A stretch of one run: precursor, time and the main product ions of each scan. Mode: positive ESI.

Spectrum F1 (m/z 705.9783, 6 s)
(602.0313,13) (603.0311,5) (644.0105,100) (645.0110,12) (646.0214,5) (685.9791,9) (705.9854,33)

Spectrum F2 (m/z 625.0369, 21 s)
(477.9894,4) (540.0065,11) (558.0177,4) (622.0287,100) (623.0315,19)

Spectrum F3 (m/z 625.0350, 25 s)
(477.9896,4) (540.0063,12) (558.0173,4) (622.0292,100) (623.0324,19)

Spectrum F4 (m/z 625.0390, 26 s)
(477.9900,4) (540.0065,12) (558.0156,4) (622.0289,100) (623.0314,18)

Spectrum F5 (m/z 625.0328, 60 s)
(477.9890,4) (540.0068,11) (558.0177,3) (622.0283,100) (623.0317,18)

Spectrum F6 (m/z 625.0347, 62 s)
(477.9894,4) (540.0063,12) (558.0156,4) (622.0286,100) (623.0319,19)

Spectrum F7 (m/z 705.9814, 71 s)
(602.0329,22) (603.0287,17) (619.9586,5) (622.0297,6) (644.0101,100) (645.0116,25) (685.9846,10) (705.9799,30)

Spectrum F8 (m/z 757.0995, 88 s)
(136.0748,11) (140.0694,14) (540.0049,5) (644.0107,100) (645.0112,14) (713.9276,6)

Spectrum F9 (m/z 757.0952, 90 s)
(136.0722,19) (644.0116,100) (645.0110,14)

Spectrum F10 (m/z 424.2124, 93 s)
(188.0566,4) (198.0433,100) (199.0463,11) (216.0541,80) (217.0556,7) (234.0661,15) (265.1221,3) (311.1270,23)

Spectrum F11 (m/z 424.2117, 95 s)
(84.9600,5) (152.0367,4) (170.0498,6) (188.0573,3) (198.0433,100) (199.0455,6) (216.0545,78) (217.0568,8) (234.0651,17) (265.1241,12) (283.1340,10) (301.1440,3) (311.1284,39) (312.1320,6) (329.1367,8)

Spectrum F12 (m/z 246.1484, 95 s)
(133.0644,3) (136.0732,100) (142.0695,8) (151.0750,19) (152.0385,8) (154.0841,3) (160.0811,7) (170.0486,10) (188.0581,6)

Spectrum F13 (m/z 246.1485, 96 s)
(133.0634,7) (136.0731,100) (142.0701,9) (151.0753,20) (152.0379,11) (160.0800,10) (170.0481,10) (188.0589,4)

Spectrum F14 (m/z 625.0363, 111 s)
(477.9897,4) (540.0063,11) (558.0164,3) (622.0292,100) (623.0317,19)

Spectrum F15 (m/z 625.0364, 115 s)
(477.9894,4) (540.0066,11) (558.0169,4) (622.0290,100) (623.0319,18)

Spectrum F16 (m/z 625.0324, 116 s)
(477.9887,4) (540.0067,10) (558.0163,4) (622.0291,100) (623.0316,18)

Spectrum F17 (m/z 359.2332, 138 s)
(100.1111,4) (202.1056,8) (209.1662,5) (237.1424,15) (246.1487,100) (249.1565,16) (265.1228,20) (266.1246,4) (283.1336,17) (301.1424,10) (311.1282,5) (329.1381,4)

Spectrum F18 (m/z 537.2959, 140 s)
(249.1579,6) (265.1219,19) (283.1331,17) (301.1434,13) (311.1275,100) (312.1286,16) (329.1381,46) (330.1410,5) (491.2908,17) (537.2954,3)

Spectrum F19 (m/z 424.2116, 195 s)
(294.1479,6) (312.1620,9) (360.1927,5) (378.2079,100) (379.2100,30) (380.2161,7) (396.2192,15) (421.2048,5)

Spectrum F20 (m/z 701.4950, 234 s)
(644.0106,4) (701.4935,100)

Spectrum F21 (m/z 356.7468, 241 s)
(83.0850,4) (100.1099,10) (111.0450,5) (114.0900,3) (148.1218,4) (166.1592,7) (196.1050,6) (210.1489,5) (213.1949,5) (219.1306,5) (224.1487,5) (228.1389,12) (237.1433,26) (246.1505,5) (264.1369,4) (265.1287,4) (269.1749,5) (270.1858,3) (279.1729,3) (287.1911,6) (295.6995,5) (300.7025,5) (308.1260,4) (309.7070,4) (314.2061,7) (318.7101,4) (319.2052,4) (323.2137,21) (323.7131,5) (332.2171,35) (332.7177,7) (341.2227,54) (341.7226,19) (350.2267,100) (350.7254,43) (351.2286,7)

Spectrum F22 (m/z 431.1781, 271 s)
(124.9372,14) (142.9462,1) (185.1139,5) (287.0626,13) (288.0645,1) (425.1618,1) (426.1632,1) (429.1553,1) (431.1780,100)

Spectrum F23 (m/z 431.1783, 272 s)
(124.9371,14) (142.9483,1) (185.1144,4) (186.1191,1) (287.0634,13) (288.0650,1) (425.1646,1) (429.1583,1) (431.1780,100)

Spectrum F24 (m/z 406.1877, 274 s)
(146.9815,17) (185.1147,100) (191.0085,20) (247.0681,23) (265.0807,85) (266.0839,5) (291.0966,8) (321.1407,9) (362.8378,4)

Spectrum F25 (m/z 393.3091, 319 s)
(95.0874,9) (133.0999,6) (137.1305,5) (167.1442,6) (175.1476,6) (266.2477,100) (267.2532,26) (357.2879,9) (375.3013,82) (376.3082,19) (377.3127,5) (393.3080,51)

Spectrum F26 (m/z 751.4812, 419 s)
(227.1999,1) (751.4819,100)

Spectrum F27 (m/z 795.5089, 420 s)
(227.2037,1) (793.4446,1) (795.5087,100)

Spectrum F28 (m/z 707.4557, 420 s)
(228.2021,1) (707.4553,100)

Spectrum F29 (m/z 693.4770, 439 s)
(164.9208,3) (693.4760,100)

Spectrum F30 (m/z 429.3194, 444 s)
(311.2946,23) (312.2966,3) (429.3186,100)

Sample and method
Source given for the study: Marine Sediment
Acquired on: impact
Sample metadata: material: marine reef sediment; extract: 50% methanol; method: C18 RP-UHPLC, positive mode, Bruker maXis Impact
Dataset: SEED Sediment Samples Dec 2018
